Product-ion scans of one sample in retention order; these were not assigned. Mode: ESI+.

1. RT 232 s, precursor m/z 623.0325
|m/e|Abundance|
|---:|---:|
|623.0312|1000|
|540.0035|967|
|477.9856|352|
|558.0157|306|
|475.9904|219|
|189.0668|204|
|393.9632|197|
|455.9835|170|
|413.9706|139|
|415.9662|126|
|541.0048|96|
|331.9447|90|
|351.9516|79|
|289.9303|56|
|373.9551|52|
|457.9790|52|
|395.9604|47|
|318.1326|40|
|329.9477|40|
|269.9229|39|
|353.9479|39|
|229.1361|39|

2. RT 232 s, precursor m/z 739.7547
|m/e|Abundance|
|---:|---:|
|189.0664|1000|
|583.3217|673|
|263.1267|436|
|227.0866|426|
|736.4122|420|
|86.0640|324|
|150.0341|258|
|737.4128|250|
|718.3594|243|
|342.1723|237|
|584.3206|222|
|183.1287|221|
|229.1377|215|
|718.8634|214|
|70.0301|211|
|199.0875|211|
|455.2626|194|
|120.0539|194|
|489.2336|190|
|211.1236|178|
|441.3029|176|
|719.3692|168|

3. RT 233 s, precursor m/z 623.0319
|m/e|Abundance|
|---:|---:|
|623.0320|1000|
|540.0031|995|
|477.9849|376|
|558.0145|333|
|475.9888|221|
|393.9629|201|
|455.9824|173|
|413.9709|136|
|415.9664|127|
|189.0667|124|
|331.9440|120|
|541.0087|98|
|351.9510|87|
|289.9299|62|
|457.9776|52|
|373.9556|48|
|329.9494|43|
|395.9616|43|
|333.9385|42|
|353.9452|40|

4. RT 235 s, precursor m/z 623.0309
|m/e|Abundance|
|---:|---:|
|623.0315|1000|
|540.0034|932|
|477.9849|346|
|558.0142|285|
|393.9635|199|
|475.9884|196|
|455.9817|167|
|413.9710|118|
|415.9661|111|
|331.9426|94|
|541.0071|85|
|351.9510|74|
|189.0673|65|
|457.9772|57|
|289.9319|53|
|353.9468|48|

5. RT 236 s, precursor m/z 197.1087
|m/e|Abundance|
|---:|---:|
|154.0496|1000|
|98.0286|578|
|70.0304|513|
|124.0849|488|
|169.1111|406|
|197.1091|389|
|153.0417|237|
|100.0439|178|
|180.0804|102|
|141.1146|100|
|195.0882|100|
|72.0470|99|
|126.0535|94|
|137.0439|71|
|155.0535|53|

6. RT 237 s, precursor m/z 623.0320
|m/e|Abundance|
|---:|---:|
|623.0316|1000|
|540.0034|978|
|477.9841|379|
|558.0141|324|
|189.0668|284|
|393.9633|236|
|475.9897|226|
|455.9821|191|
|415.9655|147|
|331.9433|124|
|413.9686|123|
|541.0074|97|
|351.9495|85|
|289.9310|55|
|291.9267|55|
|457.9782|51|
|171.0543|43|
|573.3373|43|
|353.9449|43|
|318.1347|41|
|329.9477|41|

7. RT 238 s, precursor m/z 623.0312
|m/e|Abundance|
|---:|---:|
|540.0045|1000|
|623.0310|985|
|477.9865|423|
|558.0143|357|
|475.9897|256|
|393.9640|250|
|455.9834|210|
|331.9439|147|
|413.9693|140|
|415.9664|140|
|189.0669|114|
|541.0070|103|
|351.9514|95|
|289.9309|85|
|457.9788|81|
|269.9231|58|
|353.9456|56|
|329.9471|48|
|395.9593|45|
|290.9155|44|
|333.9403|43|
|291.9259|42|

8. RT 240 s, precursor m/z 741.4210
|m/e|Abundance|
|---:|---:|
|283.0948|1000|
|380.1526|894|
|255.0979|491|
|381.1556|236|
|493.2409|233|
|284.0980|176|
|227.1014|114|
|465.2447|90|
|494.2426|83|
|256.1013|76|
|606.3267|45|
|231.1537|43|
|183.1288|31|
|382.1590|30|
|466.2478|29|
|211.1261|26|
|441.3007|22|
|86.0637|22|
|607.3300|21|
|228.1045|21|

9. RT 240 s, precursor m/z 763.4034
|m/e|Abundance|
|---:|---:|
|763.4021|1000|
|463.2837|197|
|664.3326|147|
|745.3938|115|
|646.3223|71|
|665.3353|55|
|364.2134|48|
|746.3927|47|
|464.2884|44|
|380.1534|44|
|283.0942|39|
|618.3268|34|
|189.0672|32|
|551.2450|27|
|647.3224|20|
|255.0979|19|
|619.3318|17|
|532.2516|17|
|717.3947|17|
|533.2379|17|
|381.1551|16|
|120.0525|16|

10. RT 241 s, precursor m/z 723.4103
|m/e|Abundance|
|---:|---:|
|283.0945|1000|
|380.1513|797|
|255.0989|548|
|189.0667|365|
|284.0970|182|
|381.1557|171|
|493.2383|148|
|227.1001|122|
|171.0541|109|
|86.0635|87|
|129.0746|84|
|229.1373|83|
|256.0985|80|
|370.1547|80|
|494.2407|80|
|211.1246|75|
|136.0500|71|
|465.2440|70|
|120.0524|67|
|183.1285|63|
|231.1518|60|
|342.1555|54|

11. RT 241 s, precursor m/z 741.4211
|m/e|Abundance|
|---:|---:|
|283.0948|1000|
|380.1526|883|
|255.0981|520|
|381.1552|230|
|493.2405|224|
|284.0982|188|
|227.1003|129|
|465.2451|91|
|256.1012|90|
|494.2430|77|
|231.1528|46|
|183.1289|43|
|606.3265|37|
|211.1257|34|
|382.1578|34|
|285.1009|29|
|86.0639|27|
|466.2466|27|
|441.2995|20|

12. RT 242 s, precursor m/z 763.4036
|m/e|Abundance|
|---:|---:|
|763.4032|1000|
|463.2867|212|
|664.3325|146|
|745.3912|100|
|189.0671|75|
|646.3187|73|
|665.3371|62|
|464.2887|56|
|364.2111|56|
|746.3956|41|
|618.3234|37|
|86.0643|34|
|283.0931|33|
|533.2395|30|
|647.3195|28|
|70.0306|28|
|120.0522|28|
|717.3898|28|
|129.0749|27|
|551.2397|23|
|226.1008|22|
|380.1557|21|

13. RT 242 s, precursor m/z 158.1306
|m/e|Abundance|
|---:|---:|
|130.0396|1000|
|115.0258|245|
|92.9895|240|
|111.9991|234|
|132.0544|137|
|83.9812|132|
|143.0474|124|
|82.9473|120|
|130.9741|114|
|142.0413|91|
|117.0275|68|
|112.9622|67|
|65.9699|65|
|148.9843|52|
|131.0450|47|

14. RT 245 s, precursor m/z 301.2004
|m/e|Abundance|
|---:|---:|
|133.0347|1000|
|95.0541|679|
|186.1653|651|
|87.0230|419|
|116.0067|273|
|88.0068|183|
|109.0729|157|
|151.1235|126|
|73.9892|118|
|98.9765|109|
|284.1705|103|
|81.0367|101|
|187.1674|98|
|85.0679|95|
|69.0349|68|
|83.0526|68|
|169.1380|67|
|134.0376|46|
|97.9917|43|
|96.0576|39|
|69.9944|33|
|88.0428|31|

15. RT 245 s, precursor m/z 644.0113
|m/e|Abundance|
|---:|---:|
|345.1668|1000|
|313.1674|272|
|644.0066|215|
|301.1745|203|
|171.0545|178|
|226.0989|164|
|263.1199|156|
|120.0532|144|
|133.0360|134|
|323.1798|128|
|129.0753|127|
|155.0588|117|
|110.0415|111|
|284.1774|110|
|70.0294|110|
|127.0611|100|
|343.1675|99|
|181.0761|96|
|143.0919|94|
|229.1373|88|
|189.0650|81|
|314.1740|80|

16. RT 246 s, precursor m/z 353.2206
|m/e|Abundance|
|---:|---:|
|353.2184|1000|
|351.2055|402|
|208.0946|316|
|254.1032|268|
|335.2081|117|
|259.1530|92|
|91.0221|80|
|193.0777|77|
|160.0896|66|
|203.0891|65|
|270.1709|53|
|143.0604|51|
|120.0549|45|
|255.1061|43|
|148.9875|42|
|336.2171|39|
|188.0597|38|
|333.1900|36|
|86.0276|34|
|167.0021|34|
|209.0965|32|
|130.9760|31|

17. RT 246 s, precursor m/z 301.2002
|m/e|Abundance|
|---:|---:|
|133.0345|1000|
|186.1647|715|
|95.0547|622|
|87.0229|430|
|116.0060|393|
|88.0069|241|
|73.9890|213|
|109.0719|204|
|151.1244|123|
|98.9768|118|
|85.0685|108|
|81.0366|93|
|187.1675|86|
|69.9940|73|
|284.1725|70|
|97.9935|62|
|169.1359|51|
|88.0431|45|
|96.0588|44|
|71.0506|40|
|69.0346|33|
|102.0618|32|

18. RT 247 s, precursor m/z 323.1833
|m/e|Abundance|
|---:|---:|
|155.0189|1000|
|323.1821|498|
|306.1554|193|
|137.9903|185|
|170.9888|78|
|314.1744|75|
|211.1237|73|
|313.1735|70|
|112.9607|67|
|148.9871|65|
|156.0213|60|
|249.0477|58|
|296.1599|56|
|321.2000|51|
|95.0551|40|
|124.9739|39|

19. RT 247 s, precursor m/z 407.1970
|m/e|Abundance|
|---:|---:|
|407.1974|1000|
|351.1324|142|
|405.2528|29|
|352.1395|24|
|405.2119|19|
|211.1239|17|
|308.1121|15|
|363.2088|12|
|113.0314|12|
|120.0534|11|
|309.0758|11|
|353.1361|9|
|313.1708|9|
|105.0414|9|
|335.0447|9|
|350.1276|8|
|197.1068|8|
|317.0401|8|
|263.0693|8|
|142.9773|8|
|129.0752|8|
|124.9646|7|

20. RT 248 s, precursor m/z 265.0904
|m/e|Abundance|
|---:|---:|
|265.0905|1000|
|148.9881|162|
|127.9740|156|
|130.9751|103|
|124.9723|71|
|167.0025|63|
|109.9634|56|
|160.9870|54|
|263.0421|48|
|185.0501|45|
|207.0137|43|
|111.9994|43|
|142.9862|40|
|145.9882|40|
|249.1255|39|
|170.9850|37|
|219.0740|32|
|145.0050|31|
|217.0532|31|
|263.0966|31|
|113.0331|30|
|163.0187|30|

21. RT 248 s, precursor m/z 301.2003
|m/e|Abundance|
|---:|---:|
|133.0349|1000|
|186.1647|789|
|95.0546|685|
|113.0312|501|
|87.0230|498|
|116.0061|326|
|88.0074|225|
|73.9895|181|
|109.0728|164|
|284.1709|132|
|81.0369|122|
|98.9772|105|
|85.0683|80|
|187.1671|73|
|151.1261|71|
|97.9920|66|
|69.9937|57|
|93.0386|57|
|169.1355|56|
|134.0370|46|
|67.0184|41|
|83.0526|35|

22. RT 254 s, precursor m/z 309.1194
|m/e|Abundance|
|---:|---:|
|309.1192|1000|
|115.0078|121|
|166.9971|55|
|130.9753|48|
|205.0614|48|
|163.0539|42|
|81.0369|42|
|289.1645|39|

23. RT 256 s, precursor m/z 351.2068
|m/e|Abundance|
|---:|---:|
|351.2077|1000|
|295.2180|994|
|349.1844|855|
|167.0029|765|
|129.0754|645|
|161.0749|639|
|221.0976|506|
|202.0882|488|
|295.0735|476|
|130.9746|446|
|147.0564|434|
|145.0739|422|
|151.0963|416|
|193.0999|410|
|223.0283|410|

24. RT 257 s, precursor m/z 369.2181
|m/e|Abundance|
|---:|---:|
|175.0898|1000|
|221.0990|701|
|203.0875|313|
|84.9955|225|
|208.0919|203|
|147.0909|152|
|222.1026|145|
|351.2054|143|
|157.0772|133|
|161.0713|133|
|193.1018|130|
|137.0343|121|
|133.0773|121|
|176.0923|118|
|130.9737|107|
|367.2003|101|
|254.1004|95|
|367.1612|78|
|119.0575|78|
|174.1078|77|
|129.0412|74|
|157.0259|74|

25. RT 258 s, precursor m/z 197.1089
|m/e|Abundance|
|---:|---:|
|154.0504|1000|
|98.0294|462|
|197.1090|417|
|124.0842|391|
|70.0303|346|
|169.1116|260|
|100.0454|212|
|72.0462|181|
|153.0417|130|
|141.1134|121|
|149.0832|110|
|111.9965|108|
|155.0529|89|
|125.0872|77|
|112.0849|49|
|180.0780|47|

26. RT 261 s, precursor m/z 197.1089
|m/e|Abundance|
|---:|---:|
|154.0506|1000|
|98.0296|583|
|70.0301|520|
|124.0845|402|
|197.1093|359|
|169.1108|338|
|72.0469|234|
|141.1144|182|
|153.0430|146|
|137.0436|104|
|152.0838|100|
|155.0564|71|
|135.0649|68|
|180.0831|68|
|126.0515|65|
|111.9982|62|
|100.0467|52|
|122.0556|50|
|110.0330|50|
|134.0383|50|

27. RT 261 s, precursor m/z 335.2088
|m/e|Abundance|
|---:|---:|
|335.2090|1000|
|155.0182|202|
|220.1153|146|
|333.1617|124|
|333.1938|114|
|174.1082|93|
|317.1930|81|
|148.9876|77|
|130.9759|66|
|318.2133|64|
|145.0793|61|
|320.1667|57|
|137.9911|44|
|179.0130|40|
|159.0913|39|

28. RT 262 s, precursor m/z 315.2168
|m/e|Abundance|
|---:|---:|
|186.0535|1000|
|185.0510|953|
|168.0414|768|
|267.1171|707|
|133.0352|633|
|295.0477|621|
|167.0380|573|
|87.0229|428|
|249.1052|347|
|200.1828|299|
|214.0520|272|
|109.0725|264|
|298.0344|216|
|213.0484|188|
|116.0073|170|
|95.0549|169|
|248.1044|168|
|280.0247|151|
|130.9740|149|
|85.0694|138|
|121.0735|126|
|135.0918|126|

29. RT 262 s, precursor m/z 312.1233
|m/e|Abundance|
|---:|---:|
|185.0503|1000|
|266.1146|562|
|167.0382|559|
|213.0474|298|
|248.1031|169|
|186.0546|149|
|295.0475|123|
|267.1175|89|
|195.0350|80|
|168.0406|72|
|194.0521|49|
|181.0557|47|
|298.0340|43|
|249.1063|34|
|95.0546|32|
|214.0504|31|
|140.0234|31|
|133.0349|30|
|296.0511|29|
|312.1251|27|
|221.0891|27|
|266.0429|26|

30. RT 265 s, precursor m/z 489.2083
|m/e|Abundance|
|---:|---:|
|330.1127|1000|
|331.1148|239|
|185.0508|162|
|213.0483|149|
|280.1302|122|
|487.3008|71|
|312.1004|57|
|167.0386|50|
|487.2639|46|
|224.0677|45|
|358.1042|42|
|281.1372|39|
|70.0299|39|
|116.0412|38|
|129.0723|31|
|186.0538|29|
|313.1025|28|
|183.1273|28|
|136.0572|26|
|223.0574|26|
|115.0599|22|
|231.1039|22|

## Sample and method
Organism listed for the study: Skin microbe isolates
Instrument: impact HD
Study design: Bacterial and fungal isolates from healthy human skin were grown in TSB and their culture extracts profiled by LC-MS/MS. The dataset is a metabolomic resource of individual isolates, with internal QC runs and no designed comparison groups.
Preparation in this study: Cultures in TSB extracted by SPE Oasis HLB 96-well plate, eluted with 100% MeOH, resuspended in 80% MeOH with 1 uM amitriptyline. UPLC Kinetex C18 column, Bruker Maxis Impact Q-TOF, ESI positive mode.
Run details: extract: SPE HLB, 100% MeOH elution; material: culture extract of skin isolate; medium: TSB; setting: human skin isolate
Project: Human Skin Microbiome Isolates
Accession: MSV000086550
